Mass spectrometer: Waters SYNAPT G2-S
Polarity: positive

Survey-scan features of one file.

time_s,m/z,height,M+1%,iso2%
363,515.536,4.4e2,-,-
363,611.177,2.5e2,-,-
364,281.149,3.7e2,-,-
364,160.901,3.0e2,-,-
365,199.191,1.9e2,-,-
365,213.110,1.7e2,-,-
365,234.179,1.7e2,-,-
366,710.209,2.7e2,-,-
366,311.157,1.3e2,-,-
367,283.171,1.4e2,-,-
367,207.123,1.2e2,-,-
368,611.183,1.7e2,-,-
368,143.031,1.4e2,-,-
368,335.338,1.4e2,-,-
368,125.024,1.3e2,-,-
369,156.066,4.2e2,-,-
369,280.097,2.8e2,-,-
369,199.178,2.0e2,-,-
369,223.143,1.6e2,-,-
369,294.170,1.5e2,-,-
369,283.165,1.2e2,-,-
370,172.097,3.7e2,-,-
370,130.086,3.6e2,-,-
370,225.122,3.2e2,-,-
370,126.091,2.8e2,-,-
370,180.102,1.9e2,-,-
370,229.118,1.4e2,-,-
370,162.090,1.2e2,-,-
371,429.237,1.8e2,-,-
374,170.091,3.9e2,-,-
374,268.297,3.3e2,-,-
374,126.021,2.4e2,-,-
374,189.113,2.2e2,-,-
374,310.199,1.7e2,-,-
374,309.162,1.5e2,-,-
374,799.238,1.3e2,-,-
374,315.082,1.2e2,-,-
375,255.134,2.4e2,-,-
375,693.168,1.5e2,-,-
375,459.193,1.4e2,-,-
375,376.100,1.3e2,-,-
376,687.193,2.8e2,-,-
376,686.185,2.2e2,-,-
376,265.114,1.3e2,-,-
377,835.234,4.0e2,-,-
377,133.064,3.0e2,-,-
377,614.478,1.4e2,-,-
377,187.124,1.3e2,-,-
378,752.231,3.3e2,43,-
379,149.024,3.5e2,-,-
379,199.180,2.0e2,-,-
379,273.166,1.8e2,-,-
379,399.250,1.5e2,-,-
379,309.165,1.4e2,-,-
379,173.078,1.4e2,-,-
379,359.235,1.2e2,-,-
379,280.094,1.2e2,-,-
380,227.109,3.3e2,-,-
380,459.476,3.1e2,-,-
380,133.085,1.3e2,-,-
380,308.186,1.3e2,-,-
381,268.300,2.6e2,-,-
381,611.178,1.8e2,-,-
381,836.227,1.8e2,-,-
381,375.211,1.7e2,-,-
381,762.219,1.5e2,-,-
381,231.122,1.4e2,-,-
381,180.904,1.3e2,-,-
381,352.212,1.2e2,-,-
381,793.242,1.2e2,-,-
382,230.139,3.1e2,-,-
382,175.120,1.8e2,-,-
382,144.927,1.5e2,-,-
382,256.118,1.4e2,-,-
382,253.155,1.3e2,-,-
383,217.105,3.0e2,-,-
383,188.175,2.3e2,-,-
383,374.340,2.1e2,-,-
383,320.294,1.6e2,-,-
383,190.096,1.4e2,-,-
383,107.060,1.3e2,-,-
384,487.503,2.3e2,-,-
385,170.128,3.8e2,-,-
385,129.138,2.3e2,-,-
385,218.185,2.0e2,-,-
385,376.356,2.0e2,-,-
385,150.112,1.5e2,-,-
386,348.324,2.8e2,-,-
386,139.121,2.0e2,-,-
386,275.102,1.9e2,-,-
386,187.126,1.5e2,-,-
386,332.354,1.2e2,-,-
389,710.204,4.2e2,-,-
389,429.238,2.6e2,-,-
389,612.179,1.5e2,-,-
390,762.207,1.4e2,-,-
391,761.219,3.7e2,-,-
391,285.330,2.7e2,-,-
391,242.283,1.6e2,-,-
391,423.199,1.5e2,-,-
394,346.310,2.2e2,-,-
394,230.247,2.2e2,-,-
394,143.030,1.7e2,-,-
394,247.164,1.6e2,-,-
394,335.340,1.3e2,-,-
395,326.376,2.7e2,-,-
395,612.172,1.4e2,-,-
395,565.854,1.3e2,-,-
396,359.123,3.4e2,-,-
396,515.529,3.0e2,-,-
396,248.113,2.8e2,-,-
396,210.112,2.4e2,-,-
396,255.132,2.0e2,-,-
396,752.243,1.4e2,-,-
396,381.145,1.4e2,-,-
396,392.244,1.4e2,-,-
397,402.095,3.6e2,-,-
397,268.298,3.2e2,-,-
397,258.278,2.7e2,-,-
397,231.065,1.9e2,-,-
397,266.121,1.7e2,-,-
397,174.089,1.3e2,-,-
398,446.134,3.8e2,-,-
398,309.162,3.0e2,-,-
398,170.092,2.7e2,-,-
398,148.087,1.9e2,-,-
398,304.060,1.9e2,-,-
398,187.126,1.8e2,-,-
398,175.119,1.7e2,-,-
398,658.501,1.2e2,-,-
399,753.234,1.2e2,-,-
400,359.118,2.9e2,-,-
400,180.103,1.8e2,-,-
400,376.096,1.4e2,-,-
400,265.116,1.2e2,-,-
401,253.152,1.3e2,-,-
401,189.112,1.2e2,-,-
401,470.270,1.2e2,-,-
402,386.121,2.2e2,-,-
402,376.354,2.1e2,-,-
402,313.137,2.1e2,-,-
402,283.127,1.5e2,-,-
402,799.241,1.5e2,-,-
402,351.100,1.2e2,-,-
403,711.205,3.2e2,-,-
403,611.184,2.4e2,-,-
403,162.090,1.6e2,-,-
403,103.075,1.3e2,-,-
405,359.237,1.8e2,-,-
406,309.165,1.5e2,-,-
406,150.111,1.2e2,-,-
407,760.224,2.9e2,-,-
407,212.090,2.0e2,-,-
407,138.092,1.8e2,-,-
408,203.150,1.6e2,-,-
408,234.179,1.4e2,-,-
409,687.195,2.9e2,-,-
409,140.001,1.7e2,-,-
409,231.121,1.4e2,-,-
409,763.214,1.4e2,-,-
410,835.237,3.1e2,-,-
410,226.180,3.1e2,-,-
410,149.023,3.0e2,-,-
410,170.093,1.9e2,-,-
410,242.282,1.9e2,-,-
410,836.224,1.4e2,-,-
410,154.084,1.3e2,-,-
410,177.128,1.2e2,-,-
411,271.165,2.1e2,-,-
411,247.166,1.5e2,-,-
412,111.091,4.5e2,-,-
412,388.390,2.1e2,-,-
412,199.182,2.0e2,-,-
412,376.357,1.7e2,-,-
412,375.217,1.4e2,-,-
413,254.104,2.7e2,-,-
413,217.151,2.1e2,-,-
414,710.204,4.4e2,-,-
414,459.472,4.0e2,-,-
414,142.034,1.5e2,-,-
415,348.324,3.0e2,-,-
416,326.379,2.3e2,-,-
416,283.129,2.2e2,-,-
418,255.131,2.9e2,-,-
418,195.120,1.9e2,-,-
418,198.159,1.4e2,-,-
418,399.249,1.3e2,-,-
419,133.063,3.7e2,-,-
419,262.127,2.6e2,-,-
420,255.135,3.4e2,-,-
420,280.094,2.3e2,-,-
420,275.105,2.2e2,-,-
421,761.215,4.0e2,-,-
421,758.207,4.0e2,-,-
421,182.190,3.9e2,-,-
421,550.627,1.6e2,-,-
421,310.167,1.3e2,-,-
421,209.173,1.2e2,-,-
422,227.110,2.9e2,-,-
422,430.159,2.0e2,-,-
422,308.216,1.3e2,-,-
423,171.149,4.4e2,-,-
423,459.478,3.8e2,-,-
423,230.141,3.2e2,-,-
423,217.103,2.7e2,-,-
423,833.226,2.4e2,-,-
423,413.263,2.0e2,-,-
423,473.132,1.6e2,-,-
423,374.338,1.5e2,-,-
424,175.133,2.1e2,-,-
424,672.521,1.8e2,-,-
424,140.001,1.8e2,-,-
424,190.097,1.8e2,-,-
425,169.133,4.5e2,-,-
425,386.119,2.0e2,-,-
425,213.112,1.9e2,-,-
425,173.078,1.7e2,-,-
425,288.088,1.4e2,-,-
426,230.137,2.9e2,-,-
426,506.273,1.8e2,-,-
427,835.226,2.3e2,-,-
427,346.306,2.2e2,-,-
427,381.146,2.0e2,-,-
427,614.479,1.5e2,-,-
428,687.196,3.4e2,-,-
428,453.122,2.8e2,-,-
428,150.112,2.0e2,-,-
430,144.101,3.3e2,-,-
430,281.049,2.7e2,-,-
430,752.222,2.0e2,-,-
430,176.874,2.0e2,-,-
430,294.172,1.8e2,-,-
430,166.086,1.3e2,-,-
431,446.132,2.9e2,-,-
431,710.207,2.7e2,-,-
431,130.086,2.6e2,-,-
431,189.113,2.3e2,-,-
431,268.296,2.2e2,-,-
431,175.116,2.0e2,-,-
431,376.099,1.6e2,-,-
431,179.116,1.2e2,-,-
432,129.137,2.9e2,-,-
432,180.102,2.0e2,-,-
432,470.267,1.6e2,-,-
432,217.107,1.6e2,-,-
433,515.535,4.5e2,-,-
433,196.877,1.9e2,-,-
433,612.181,1.8e2,-,-
433,181.168,1.8e2,-,-
434,168.047,2.7e2,-,-
434,693.178,2.4e2,-,-
434,247.164,2.4e2,-,-
434,355.284,1.4e2,-,-
434,319.124,1.4e2,-,-
434,226.142,1.2e2,-,-
435,306.307,4.1e2,-,-
435,550.624,1.7e2,-,-
435,231.064,1.5e2,-,-
435,126.023,1.3e2,-,-
436,275.103,1.4e2,-,-
436,186.056,1.2e2,-,-
437,762.216,2.0e2,-,-
438,685.188,2.7e2,-,-
438,374.340,2.4e2,-,-
438,144.927,1.7e2,-,-
438,711.196,1.5e2,-,-
439,173.077,1.5e2,-,-
440,165.113,2.9e2,-,-
440,836.232,2.2e2,-,-
440,143.030,1.5e2,-,-
442,359.125,2.8e2,-,-
442,346.308,2.7e2,-,-
442,175.120,2.7e2,-,-
442,326.375,1.7e2,-,-
443,759.209,3.7e2,-,-
444,182.190,3.7e2,-,-
444,610.177,1.7e2,-,-
444,320.295,1.5e2,-,-
444,275.107,1.3e2,-,-
445,611.182,2.7e2,-,-
445,467.247,1.7e2,-,-
445,799.240,1.6e2,-,-
445,731.132,1.5e2,-,-
445,335.340,1.4e2,-,-
445,196.874,1.4e2,-,-
447,348.325,3.5e2,-,-
447,247.167,2.4e2,-,-
447,166.096,1.2e2,-,-
448,832.224,3.3e2,-,-
448,687.194,2.5e2,-,-
448,429.233,1.7e2,-,-
448,834.220,1.7e2,-,-
448,275.103,1.6e2,-,-
448,506.276,1.2e2,-,-
449,388.391,3.1e2,-,-
449,227.110,2.0e2,-,-
449,470.270,1.7e2,-,-
449,308.216,1.4e2,-,-
449,399.246,1.3e2,-,-
450,194.153,3.5e2,-,-
450,210.110,2.0e2,-,-
450,178.949,1.3e2,-,-
451,543.131,3.9e2,-,-
451,326.377,2.3e2,-,-
451,253.154,1.8e2,-,-
451,550.627,1.7e2,-,-
452,527.155,4.2e2,-,-
452,242.284,1.6e2,-,-
454,610.182,3.6e2,-,-
455,194.117,4.2e2,-,-
455,199.179,2.3e2,-,-
455,459.195,2.2e2,-,-
455,362.362,1.4e2,-,-
456,170.080,3.2e2,-,-
456,835.231,3.1e2,-,-
456,228.089,2.3e2,-,-
456,762.210,2.2e2,-,-
456,149.022,1.7e2,-,-
457,258.279,2.2e2,-,-
457,711.206,1.6e2,-,-
457,189.113,1.4e2,-,-
457,430.164,1.4e2,-,-
458,446.134,3.5e2,-,-
458,227.110,3.2e2,-,-
458,234.181,2.7e2,-,-
458,294.172,1.3e2,-,-
459,265.116,2.5e2,-,-
459,543.126,2.0e2,-,-
459,429.234,1.5e2,-,-
460,359.122,3.5e2,-,-
460,281.092,1.4e2,-,-
460,173.079,1.2e2,-,-
460,125.107,1.2e2,-,-
461,833.223,2.7e2,-,-
461,231.066,2.2e2,-,-
461,833.246,2.0e2,-,-
461,752.225,1.7e2,-,-
462,129.103,2.2e2,-,-
462,761.223,2.2e2,-,-
462,587.358,1.4e2,-,-
463,685.204,4.2e2,-,-
463,686.187,2.4e2,-,-
463,275.107,2.1e2,-,-
463,160.901,2.1e2,-,-
463,209.152,2.0e2,-,-
463,363.164,1.8e2,-,-
463,195.119,1.7e2,-,-
464,157.068,1.4e2,-,-
465,487.504,2.4e2,-,-
465,247.164,2.0e2,-,-
465,103.076,1.9e2,-,-
465,112.112,1.6e2,-,-
465,189.112,1.2e2,-,-
465,283.174,1.2e2,-,-
466,413.263,2.2e2,-,-
466,256.116,1.8e2,-,-
466,231.123,1.8e2,-,-
466,693.179,1.7e2,-,-
466,186.073,1.4e2,-,-
467,506.276,2.1e2,-,-
467,711.201,1.2e2,-,-
468,218.186,4.5e2,-,-
468,302.185,3.4e2,-,-
468,381.146,2.9e2,-,-
468,172.107,2.6e2,-,-
468,212.091,2.1e2,-,-
468,196.867,2.0e2,-,-
468,199.191,1.3e2,-,-
468,110.071,1.2e2,-,-
468,536.164,1.2e2,-,-
470,610.180,3.5e2,-,-
470,212.843,2.6e2,-,-
470,210.113,1.8e2,-,-
470,836.240,1.5e2,-,-
470,180.894,1.4e2,-,-
471,759.211,4.4e2,-,-
471,281.089,1.9e2,-,-
472,129.138,2.4e2,-,-
472,209.155,1.8e2,-,-
473,446.136,2.7e2,-,-
473,335.340,2.2e2,-,-
473,281.048,2.1e2,-,-
473,158.129,1.5e2,-,-
474,486.507,3.8e2,-,-
474,309.164,3.2e2,-,-
474,148.087,1.6e2,-,-
475,224.090,1.3e2,-,-
475,101.008,1.2e2,-,-
476,169.133,3.8e2,-,-
476,459.475,3.2e2,-,-
476,130.086,2.5e2,-,-
476,181.169,2.0e2,-,-
476,116.070,1.9e2,-,-
476,253.153,1.5e2,-,-
477,354.284,3.8e2,-,-
477,313.138,3.6e2,-,-
477,256.120,2.2e2,-,-
477,832.254,1.7e2,-,-
477,189.114,1.6e2,-,-
477,150.113,1.6e2,-,-
